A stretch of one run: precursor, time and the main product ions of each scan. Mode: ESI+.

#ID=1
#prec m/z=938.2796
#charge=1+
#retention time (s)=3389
m/z	I [%]
429.119	100
889.268	89
355.056	80
903.363	36
519.127	18
503.297	14
281.141	14
445.218	14
902.344	12
593.037	12
341.136	10
649.262	10
429.973	8
888.206	7

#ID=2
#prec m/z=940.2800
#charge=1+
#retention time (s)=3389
m/z	I [%]
905.222	100
431.180	61
430.137	58
891.106	54
429.149	38
357.272	22
355.118	20
356.075	20
342.038	17
880.911	16
361.323	16
796.452	14
922.899	14
371.079	14

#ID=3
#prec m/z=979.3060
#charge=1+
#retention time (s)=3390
m/z	I [%]
942.854	100
640.402	85
961.958	60
773.796	59
823.715	55
755.947	48
684.003	47
936.124	45
626.113	42
899.375	35
877.498	35
353.148	33
555.268	33
750.880	31

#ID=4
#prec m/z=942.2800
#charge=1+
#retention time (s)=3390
m/z	I [%]
907.351	100
893.345	77
343.250	42
924.744	41
796.822	38
449.146	38
357.180	29
507.363	25
283.144	24
372.885	24
871.564	23
305.206	22
355.138	20
345.212	20

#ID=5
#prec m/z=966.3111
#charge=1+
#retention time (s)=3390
m/z	I [%]
429.093	100
355.085	47
889.077	37
445.193	24
903.370	21
341.065	20
503.080	20
281.011	17
371.128	11
948.026	9
519.199	8
267.089	7
651.278	7
577.286	6

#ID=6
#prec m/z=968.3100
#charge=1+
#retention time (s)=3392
m/z	I [%]
431.115	100
429.206	73
355.160	53
891.382	52
905.371	52
357.164	40
430.184	39
890.566	39
341.070	36
356.055	27
652.641	21
447.202	21
428.514	19
936.721	19

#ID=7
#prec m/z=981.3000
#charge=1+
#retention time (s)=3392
m/z	I [%]
966.649	100
963.855	64
954.817	56
602.449	50
405.477	48
832.687	47
759.558	47
504.244	43
835.748	42
370.181	42
718.811	42
265.109	39
413.228	38
430.115	37

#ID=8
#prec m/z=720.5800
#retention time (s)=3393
m/z	I [%]
184.038	100
185.023	27
186.030	11
579.631	8
480.342	5
479.355	5

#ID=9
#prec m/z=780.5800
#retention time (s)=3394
m/z	I [%]
639.615	100
393.297	26
392.331	22
394.303	14
388.320	12
762.654	12
391.307	11
390.306	10
389.330	8
387.324	7
721.463	5
640.264	4
419.307	4
638.777	3

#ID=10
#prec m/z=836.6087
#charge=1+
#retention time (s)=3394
m/z	I [%]
651.591	100
184.002	78
776.607	44
777.590	16
652.579	8
775.631	4
778.623	4
650.608	2
653.576	2

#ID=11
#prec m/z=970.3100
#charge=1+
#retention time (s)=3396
m/z	I [%]
893.288	100
357.157	65
432.191	58
907.330	43
355.122	42
429.165	38
430.375	36
431.243	33
433.102	22
373.335	19
358.136	19
345.120	17
447.247	17
341.970	16

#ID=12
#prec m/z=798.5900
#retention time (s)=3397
m/z	I [%]
184.072	100
755.495	33
185.076	18
657.504	13
164.007	10
657.592	9
120.966	6
487.221	4
186.077	4
675.531	3
635.535	2
307.298	2

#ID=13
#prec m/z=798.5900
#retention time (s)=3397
m/z	I [%]
657.604	100
755.544	34
183.993	19
656.630	17
798.602	9
655.613	7
739.537	7
738.588	5
658.473	4
675.653	3
184.982	3
414.284	2

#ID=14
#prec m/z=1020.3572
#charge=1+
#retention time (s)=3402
m/z	I [%]
1002.081	100
1002.868	89
842.875	32
932.266	30
543.556	25
834.676	24
810.761	22
866.811	20
964.422	19
983.922	19
802.570	18
978.050	18
572.448	17
846.756	16

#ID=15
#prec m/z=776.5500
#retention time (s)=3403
m/z	I [%]
392.341	100
385.322	35
733.662	15
758.615	14
732.598	8
184.054	7
635.586	5
390.340	2

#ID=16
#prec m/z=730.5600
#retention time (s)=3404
m/z	I [%]
589.611	100
392.296	29
391.291	27
712.591	19
393.281	18
390.307	17
365.292	13
394.289	12
366.275	10
364.249	9
339.282	7
340.287	7
338.292	5
341.291	3

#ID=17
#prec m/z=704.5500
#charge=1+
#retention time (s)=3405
m/z	I [%]
184.072	100
340.291	50
341.294	36
339.288	30
185.076	10
563.537	10
365.263	7
314.276	6
364.260	5
267.286	5
313.272	5
95.085	5
315.278	5
266.284	4

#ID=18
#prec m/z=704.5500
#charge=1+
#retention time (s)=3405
m/z	I [%]
563.572	100
365.252	31
364.272	21
366.292	19
686.614	14
340.279	8
184.022	6
341.284	6
339.280	5
391.289	4
564.362	4
392.289	4
390.279	2

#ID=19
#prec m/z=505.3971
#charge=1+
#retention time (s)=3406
m/z	I [%]
487.540	100
283.055	36
281.131	21
460.477	20
417.096	19
488.336	15
445.187	14
282.169	12
489.148	11
446.686	10
447.528	9
341.228	8
319.358	7
418.263	6

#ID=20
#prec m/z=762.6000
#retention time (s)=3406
m/z	I [%]
184.022	100
663.516	39
185.005	26
186.066	8
607.565	4
719.665	3

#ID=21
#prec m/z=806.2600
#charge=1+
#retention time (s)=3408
m/z	I [%]
237.078	100
238.079	27
239.075	27
184.072	14
311.096	7
163.060	4
313.094	3
223.063	3

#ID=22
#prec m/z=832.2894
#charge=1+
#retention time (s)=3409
m/z	I [%]
773.578	100
649.580	17
772.663	13
755.303	8
647.606	6
814.665	6
355.040	5
813.710	3
184.023	3

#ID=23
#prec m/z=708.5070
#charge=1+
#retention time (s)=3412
m/z	I [%]
551.325	100
607.388	67
495.263	63
663.450	16
184.072	8
439.201	4

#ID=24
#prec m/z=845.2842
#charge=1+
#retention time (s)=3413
m/z	I [%]
705.644	100
787.593	40
786.616	25
184.009	11
828.693	9
661.633	7
827.745	5
802.733	5
704.726	4
663.713	3
785.656	3

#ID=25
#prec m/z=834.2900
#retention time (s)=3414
m/z	I [%]
775.616	100
651.601	17
774.658	15
184.020	5
649.588	5
747.647	3
791.567	3
776.691	2

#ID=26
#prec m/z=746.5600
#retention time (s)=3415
m/z	I [%]
184.072	100
605.547	60
185.076	16
186.077	6
265.251	2
95.085	2

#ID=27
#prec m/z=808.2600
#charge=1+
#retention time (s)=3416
m/z	I [%]
184.072	100
237.078	85
146.981	58
239.075	58
625.512	47
238.078	41
603.531	24
749.503	12
240.076	10
624.566	9
241.071	6
311.097	5
313.094	5
185.077	5

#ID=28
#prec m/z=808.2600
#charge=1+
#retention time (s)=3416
m/z	I [%]
759.183	100
749.583	80
625.618	16
748.851	10
237.082	8
239.059	7
238.044	5
184.014	5
667.689	5
757.411	3
666.733	2
750.452	2
790.794	2

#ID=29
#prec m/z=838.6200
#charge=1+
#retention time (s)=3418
m/z	I [%]
184.020	100
653.632	73
778.602	15
779.647	7
756.637	6
185.017	6
652.792	5
791.659	5
654.554	3
761.599	3
780.643	2
651.710	2
820.761	2

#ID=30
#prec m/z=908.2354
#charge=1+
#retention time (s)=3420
m/z	I [%]
355.068	100
285.008	42
359.027	42
299.060	37
281.050	28
341.016	27
223.062	21
149.044	13
225.042	13
429.087	10
266.997	6
371.099	4
305.979	4
415.037	3

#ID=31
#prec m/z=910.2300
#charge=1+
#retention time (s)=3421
m/z	I [%]
355.068	100
285.008	55
357.066	52
356.069	47
299.060	43
359.027	39
281.050	29
223.062	26
341.016	26
149.044	22
360.027	21
361.023	19
287.005	18
286.008	18

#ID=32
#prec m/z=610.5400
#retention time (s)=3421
m/z	I [%]
355.068	100
285.008	47
221.083	34
299.060	26
149.044	23
283.262	21
281.050	19
239.093	17
400.982	14
415.034	8
418.993	8
344.974	7
266.997	6
167.054	5

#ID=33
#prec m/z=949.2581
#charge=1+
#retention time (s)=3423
m/z	I [%]
931.969	100
931.284	79
870.902	66
719.813	49
687.594	42
825.992	37
867.723	36
626.804	35
780.014	34
785.880	30
588.709	28
896.661	27
889.728	27
556.430	26

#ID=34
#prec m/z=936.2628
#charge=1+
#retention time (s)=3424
m/z	I [%]
371.221	100
445.204	98
429.094	63
355.098	52
877.770	47
918.832	46
652.257	38
340.957	34
875.591	32
267.033	31
876.693	29
917.637	22
683.292	19
804.659	18

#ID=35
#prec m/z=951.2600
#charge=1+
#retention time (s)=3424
m/z	I [%]
933.978	100
893.069	78
665.621	64
932.979	63
707.749	62
805.634	54
580.368	51
917.800	43
789.835	39
891.692	36
763.557	33
369.190	27
290.002	26
731.712	26

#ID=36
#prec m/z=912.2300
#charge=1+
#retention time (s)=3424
m/z	I [%]
447.090	100
357.031	85
373.036	83
343.023	62
431.074	57
371.023	55
282.970	54
446.163	52
449.135	52
448.103	52
280.966	51
372.086	44
355.020	38
356.024	35

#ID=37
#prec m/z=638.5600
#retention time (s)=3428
m/z	I [%]
603.607	100
621.608	95
339.309	19
340.321	16
338.301	14
341.330	10
337.313	6
620.510	6
622.382	5
602.715	3
311.300	2
582.320	2

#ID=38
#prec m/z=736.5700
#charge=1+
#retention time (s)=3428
m/z	I [%]
184.072	100
185.076	25
186.076	10
124.999	7
266.283	3

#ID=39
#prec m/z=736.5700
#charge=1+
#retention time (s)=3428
m/z	I [%]
184.014	100
184.988	29
185.954	11
294.279	2

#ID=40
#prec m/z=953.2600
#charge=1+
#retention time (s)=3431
m/z	I [%]
935.088	100
935.870	75
642.403	36
917.894	34
319.247	31
891.152	30
791.624	27
893.313	25
658.485	23
610.724	19
807.790	19
806.654	18
832.752	17
714.236	17

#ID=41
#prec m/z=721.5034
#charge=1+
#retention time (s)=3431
m/z	I [%]
184.072	100
185.076	26
598.551	14
186.077	13
146.981	3
124.999	3

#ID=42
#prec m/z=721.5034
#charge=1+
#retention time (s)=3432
m/z	I [%]
598.585	100
183.988	85
184.963	23
186.081	9
581.591	7
663.490	4
705.603	4
704.558	4
677.504	3
659.684	2
599.324	2

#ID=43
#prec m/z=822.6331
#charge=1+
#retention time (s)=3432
m/z	I [%]
681.642	100
184.016	64
822.633	11
763.580	10
740.636	4
184.880	3
680.730	3
762.593	3
804.622	3
639.606	2

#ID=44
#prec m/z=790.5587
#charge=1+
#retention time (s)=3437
m/z	I [%]
184.072	100
649.513	20
385.272	15
262.252	13
605.547	12
164.008	9
185.076	7
186.077	6
506.259	5
120.966	5
167.979	5
406.306	4
747.487	4
441.236	4

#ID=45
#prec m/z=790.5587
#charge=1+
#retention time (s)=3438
m/z	I [%]
605.644	100
406.343	27
649.619	17
747.582	16
184.058	9
385.303	8
772.688	6
606.321	5
610.677	5
746.633	3
731.628	3
506.339	2
185.038	2

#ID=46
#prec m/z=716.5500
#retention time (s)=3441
m/z	I [%]
339.288	100
353.303	43
184.072	27
378.275	17
364.259	7
280.299	6
325.272	3
367.319	3
266.283	3
698.546	3
95.085	2
575.498	2
135.116	2
265.251	2

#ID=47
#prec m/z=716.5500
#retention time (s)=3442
m/z	I [%]
378.245	100
364.255	42
339.279	26
698.589	23
353.292	13
575.527	8
378.892	6
392.295	3
350.320	3
404.273	2

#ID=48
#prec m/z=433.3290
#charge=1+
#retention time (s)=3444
m/z	I [%]
275.021	100
289.087	91
141.052	63
127.085	58
320.894	43
322.911	31
293.126	30
307.125	25
415.354	19
149.010	19
99.090	16
416.267	8
345.021	8
318.898	7

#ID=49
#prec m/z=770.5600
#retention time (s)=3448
m/z	I [%]
629.584	100
184.014	18
711.568	14
726.560	13
710.569	13
727.661	10
628.634	8
630.403	4

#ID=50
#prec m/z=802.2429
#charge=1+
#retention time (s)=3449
m/z	I [%]
184.072	100
120.966	11
185.076	11
164.007	6
124.999	5
146.981	2
660.536	2

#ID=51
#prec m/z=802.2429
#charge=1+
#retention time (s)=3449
m/z	I [%]
758.573	100
759.559	89
183.968	57
677.588	31
678.582	25
660.592	17
661.566	14
418.353	11
783.713	11
757.688	11
784.636	10
679.581	9
184.993	9
742.614	7

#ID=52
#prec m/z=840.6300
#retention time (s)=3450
m/z	I [%]
655.596	100
184.006	62
840.634	14
184.981	12
186.002	4
782.690	4
656.309	3
822.790	3
781.530	3
780.654	3

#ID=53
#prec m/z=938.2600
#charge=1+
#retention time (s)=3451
m/z	I [%]
834.922	100
251.007	86
446.100	76
920.480	69
878.739	60
687.833	58
611.449	58
762.900	58
505.313	57
311.297	57
653.462	57
706.685	55
371.207	55
302.724	55

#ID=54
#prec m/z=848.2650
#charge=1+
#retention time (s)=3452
m/z	I [%]
371.095	100
445.171	80
355.052	68
429.066	46
707.661	45
341.005	25
788.608	25
789.672	24
184.007	23
519.204	23
281.022	23
266.947	15
706.660	12
830.739	12

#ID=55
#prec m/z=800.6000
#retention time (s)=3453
m/z	I [%]
757.552	100
183.978	51
659.591	24
756.546	9
677.635	9
782.766	5
414.272	4
740.674	4
758.596	4
741.562	4
657.606	3
658.635	3
742.632	3
507.290	3

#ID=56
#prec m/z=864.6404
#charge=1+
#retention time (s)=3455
m/z	I [%]
183.978	100
782.747	24
679.701	21
805.640	8
846.876	7
804.573	5
777.620	3
723.626	3
801.829	3
207.863	2
828.759	2
783.782	2

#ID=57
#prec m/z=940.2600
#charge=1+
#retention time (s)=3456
m/z	I [%]
922.776	100
921.969	91
880.782	38
446.983	26
880.147	18
358.233	17
895.961	15
371.206	14
851.849	14
373.092	14
357.229	13
432.120	11
429.128	11
798.537	11

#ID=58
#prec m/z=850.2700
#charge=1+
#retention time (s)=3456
m/z	I [%]
790.647	100
791.569	92
371.063	51
447.072	39
372.063	34
183.980	34
373.058	33
355.105	32
445.110	32
446.152	25
357.014	24
832.616	23
356.112	22
429.065	21

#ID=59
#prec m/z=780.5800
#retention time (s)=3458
m/z	I [%]
364.303	100
639.611	96
390.323	86
417.377	55
391.368	38
762.647	37
392.322	30
393.333	17
389.359	12
388.353	9
394.304	9
418.280	7
721.572	7
266.305	5

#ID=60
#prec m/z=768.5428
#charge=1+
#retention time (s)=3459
m/z	I [%]
627.570	100
709.557	54
725.530	32
708.667	6
628.321	4
184.000	3

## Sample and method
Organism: Mus musculus
Mass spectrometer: LTQ Orbitrap Velos
Treatment: mock infection (PBS)
Method: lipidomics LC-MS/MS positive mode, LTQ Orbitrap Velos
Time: 4 days
Material: lung
Study: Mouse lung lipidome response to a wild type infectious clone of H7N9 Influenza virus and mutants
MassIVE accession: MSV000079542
